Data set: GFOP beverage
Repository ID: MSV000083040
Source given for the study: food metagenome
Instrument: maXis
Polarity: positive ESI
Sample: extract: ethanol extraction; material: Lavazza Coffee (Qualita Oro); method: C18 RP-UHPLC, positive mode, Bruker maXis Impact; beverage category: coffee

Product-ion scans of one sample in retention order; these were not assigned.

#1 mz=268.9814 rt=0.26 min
[92.0493 0.071]
[110.0636 0.075]
[136.0606 1.000]
[137.0522 0.116]
[138.0530 0.944]
[138.0881 0.105]
[139.0566 0.155]
[156.0764 0.070]
[157.0338 0.079]
[169.0334 0.094]

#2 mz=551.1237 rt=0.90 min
[117.0330 0.042]
[135.0430 0.067]
[145.0260 0.080]
[163.0378 1.000]
[164.0412 0.074]
[195.0866 0.151]
[237.0080 0.049]
[393.0479 0.075]
[411.0589 0.127]
[429.0688 0.109]

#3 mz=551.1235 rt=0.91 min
[117.0336 0.049]
[135.0424 0.099]
[145.0282 0.103]
[163.0376 1.000]
[164.0417 0.130]
[195.0885 0.137]
[218.9930 0.075]
[393.0514 0.125]
[411.0560 0.123]
[429.0723 0.098]

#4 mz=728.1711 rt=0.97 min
[163.0376 0.629]
[164.0407 0.051]
[185.0176 0.060]
[215.0511 0.133]
[359.0740 0.054]
[377.0838 1.000]
[378.0884 0.139]

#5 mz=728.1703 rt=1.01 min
[163.0374 0.582]
[164.0423 0.072]
[185.0179 0.078]
[197.0398 0.039]
[215.0511 0.161]
[355.1008 0.038]
[359.0699 0.053]
[377.0831 1.000]
[378.0870 0.154]
[429.0669 0.030]

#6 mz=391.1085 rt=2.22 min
[124.9899 0.042]
[135.0428 0.043]
[138.0650 0.140]
[163.0378 0.219]
[195.0862 1.000]
[196.0892 0.106]
[237.0072 0.041]

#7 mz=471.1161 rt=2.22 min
[135.0420 0.090]
[145.0266 0.103]
[163.0378 1.000]
[164.0412 0.124]
[195.0846 0.084]
[279.0378 0.108]
[297.0493 0.115]
[393.0500 0.104]
[411.0604 0.194]
[429.0663 0.156]

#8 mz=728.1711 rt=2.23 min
[163.0374 0.210]
[374.0753 0.041]
[377.0835 1.000]
[378.0867 0.116]

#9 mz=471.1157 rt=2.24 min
[135.0434 0.110]
[145.0253 0.097]
[163.0376 1.000]
[164.0413 0.096]
[195.0865 0.126]
[218.9953 0.074]
[279.0375 0.078]
[297.0482 0.115]
[411.0588 0.106]
[429.0698 0.104]

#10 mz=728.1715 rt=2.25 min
[163.0378 0.206]
[374.0767 0.045]
[377.0838 1.000]
[378.0862 0.122]

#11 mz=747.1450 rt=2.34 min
[163.0376 0.390]
[377.0830 1.000]
[378.0919 0.180]
[391.0977 0.346]
[392.1035 0.089]
[393.0519 0.204]
[411.0579 0.173]
[429.0732 0.124]
[622.0240 0.052]
[747.1495 0.184]

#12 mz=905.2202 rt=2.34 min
[163.0381 1.000]
[164.0426 0.078]
[195.0859 0.135]
[374.0760 0.652]
[551.1234 0.372]
[551.6249 0.248]
[552.1275 0.100]
[585.1132 0.142]
[747.1438 0.274]
[748.1494 0.182]

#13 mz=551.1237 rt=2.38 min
[135.0431 0.060]
[138.0634 0.040]
[145.0252 0.050]
[163.0378 0.904]
[164.0413 0.100]
[195.0865 1.000]
[196.0892 0.095]
[393.0510 0.032]
[411.0588 0.074]
[429.0698 0.095]

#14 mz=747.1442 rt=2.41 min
[163.0376 0.329]
[215.0503 0.185]
[377.0837 0.535]
[378.0869 0.148]
[391.0992 1.000]
[392.1008 0.232]
[393.0490 0.157]
[411.0590 0.208]
[429.0689 0.187]
[747.1499 0.310]

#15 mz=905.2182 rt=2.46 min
[163.0370 1.000]
[164.0435 0.090]
[374.0759 0.158]
[551.1276 0.092]
[567.1014 0.061]
[585.1104 0.084]
[730.1356 0.052]
[747.1420 0.411]
[748.1503 0.134]
[749.1562 0.064]

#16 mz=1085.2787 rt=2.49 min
[163.0372 0.144]
[377.0837 1.000]
[378.0867 0.180]
[379.0892 0.035]
[747.1456 0.068]

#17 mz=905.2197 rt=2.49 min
[163.0378 1.000]
[164.0399 0.102]
[374.0756 0.118]
[411.0603 0.046]
[551.1403 0.136]
[567.1019 0.039]
[585.1124 0.120]
[747.1480 0.327]
[748.1455 0.153]
[749.1471 0.079]

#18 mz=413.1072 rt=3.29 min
[110.0661 0.040]
[135.0437 0.064]
[145.0280 0.153]
[147.0450 0.042]
[163.0375 1.000]
[164.0406 0.157]
[208.0989 0.052]
[352.1187 0.049]
[411.1672 0.054]
[411.2074 0.047]

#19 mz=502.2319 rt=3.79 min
[158.9939 0.196]
[163.0389 0.189]
[170.0346 0.168]
[200.0429 0.282]
[203.0518 0.240]
[219.0149 0.180]
[239.1784 0.536]
[285.1842 1.000]
[359.1470 0.168]
[401.1677 0.168]

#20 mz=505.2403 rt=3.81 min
[137.0227 0.097]
[137.0580 0.044]
[161.0596 0.050]
[163.0384 0.110]
[203.0497 0.057]
[271.1010 0.052]
[287.1011 0.034]
[314.0992 0.044]
[503.1889 0.051]
[505.2423 1.000]

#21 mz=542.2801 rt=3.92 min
[86.0986 0.540]
[163.0374 0.561]
[177.0506 0.354]
[195.0880 0.763]
[197.1305 0.369]
[205.0822 0.343]
[305.0769 0.354]
[338.2052 0.331]
[366.2414 1.000]
[384.2528 0.880]

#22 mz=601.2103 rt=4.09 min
[163.0381 1.000]
[164.0358 0.068]
[229.1054 0.265]
[247.1137 0.157]
[255.0671 0.055]
[263.0557 0.055]
[598.1847 0.072]
[598.2361 0.086]
[599.1906 0.083]

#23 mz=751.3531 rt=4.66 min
[163.0369 0.017]
[247.1173 0.009]
[323.1346 0.009]
[384.1601 0.007]
[415.1708 0.008]
[431.1668 0.008]
[748.2466 0.012]
[749.2732 0.014]
[749.7533 0.007]
[751.3510 1.000]

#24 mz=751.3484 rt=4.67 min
[85.0269 0.028]
[163.0383 0.092]
[261.1192 0.041]
[310.1387 0.025]
[449.1546 0.033]
[748.2719 0.039]
[751.3508 1.000]

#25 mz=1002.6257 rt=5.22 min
[183.1528 0.032]
[489.3069 0.064]
[490.3142 0.034]
[572.3510 0.037]
[590.3542 0.057]
[671.4142 0.058]
[689.4240 0.029]
[760.4612 0.093]
[873.5424 0.058]
[1002.6230 1.000]

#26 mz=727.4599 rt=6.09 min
[295.1640 0.245]
[313.1751 0.392]
[314.1760 0.086]
[384.2459 0.115]
[394.2332 0.549]
[395.2356 0.140]
[412.2439 1.000]
[413.2470 0.193]
[483.2813 0.602]
[484.2831 0.222]

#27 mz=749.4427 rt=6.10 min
[437.2745 0.018]
[478.2779 0.012]
[523.2771 0.029]
[590.3527 0.018]
[636.3518 0.140]
[637.3611 0.052]
[705.4251 0.012]
[706.4255 0.012]
[731.4417 0.020]
[749.4419 1.000]

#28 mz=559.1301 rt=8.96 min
[223.0620 0.021]
[225.0591 0.018]
[268.9980 0.018]
[287.0090 0.020]
[301.0591 0.023]
[357.0648 0.029]
[559.1320 1.000]

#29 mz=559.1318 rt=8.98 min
[301.0603 0.065]
[357.0681 0.055]
[559.1319 1.000]

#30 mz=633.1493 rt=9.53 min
[223.0591 0.036]
[224.0683 0.024]
[225.0450 0.024]
[267.0023 0.024]
[355.0659 0.035]
[356.0687 0.036]
[357.0692 0.076]
[358.0630 0.023]
[373.0948 0.035]
[633.1510 1.000]

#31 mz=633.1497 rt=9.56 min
[223.0644 0.064]
[281.0544 0.045]
[357.0667 0.105]
[633.1495 1.000]

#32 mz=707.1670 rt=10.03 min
[355.0681 0.021]
[356.0700 0.023]
[357.0699 0.029]
[707.1681 1.000]

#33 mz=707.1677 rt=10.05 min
[223.0613 0.017]
[299.0544 0.021]
[355.0699 0.026]
[357.0734 0.029]
[707.1677 1.000]

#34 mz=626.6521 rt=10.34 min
[190.8991 0.130]
[475.9999 0.051]
[477.9934 0.057]
[541.0092 0.157]
[542.0093 0.074]
[559.0170 0.052]
[622.0287 0.053]
[623.0328 1.000]
[624.0331 0.692]
[625.0388 0.063]

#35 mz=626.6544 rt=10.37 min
[190.9000 0.157]
[456.9902 0.065]
[477.0017 0.056]
[541.0138 0.195]
[542.0297 0.048]
[559.0125 0.075]
[622.0222 0.071]
[623.0319 1.000]
[624.0358 0.617]
[625.0422 0.083]

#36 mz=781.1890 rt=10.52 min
[223.0628 0.041]
[284.8146 0.089]
[299.0626 0.044]
[301.0572 0.038]
[342.7690 0.040]
[355.0688 0.051]
[357.0631 0.076]
[781.1882 1.000]

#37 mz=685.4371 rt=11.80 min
[216.9197 0.006]
[685.4362 1.000]

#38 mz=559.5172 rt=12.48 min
[90.9765 0.101]
[158.9604 0.060]
[216.9221 0.032]
[559.5181 1.000]

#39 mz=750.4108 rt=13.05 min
[158.9614 0.044]
[226.9510 0.047]
[709.3812 1.000]
[710.3853 0.508]
[711.3801 0.478]
[712.3837 0.157]

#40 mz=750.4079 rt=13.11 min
[216.9223 0.071]
[709.3823 1.000]
[710.3859 0.520]
[711.3811 0.512]
[712.3810 0.243]
[713.3806 0.047]

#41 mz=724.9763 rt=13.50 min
[582.0191 0.086]
[622.0256 0.090]
[637.9523 0.054]
[681.9562 0.138]
[701.9613 1.000]
[702.9738 0.157]
[703.9592 0.511]
[711.9548 0.350]
[713.9601 0.168]
[724.9738 0.070]
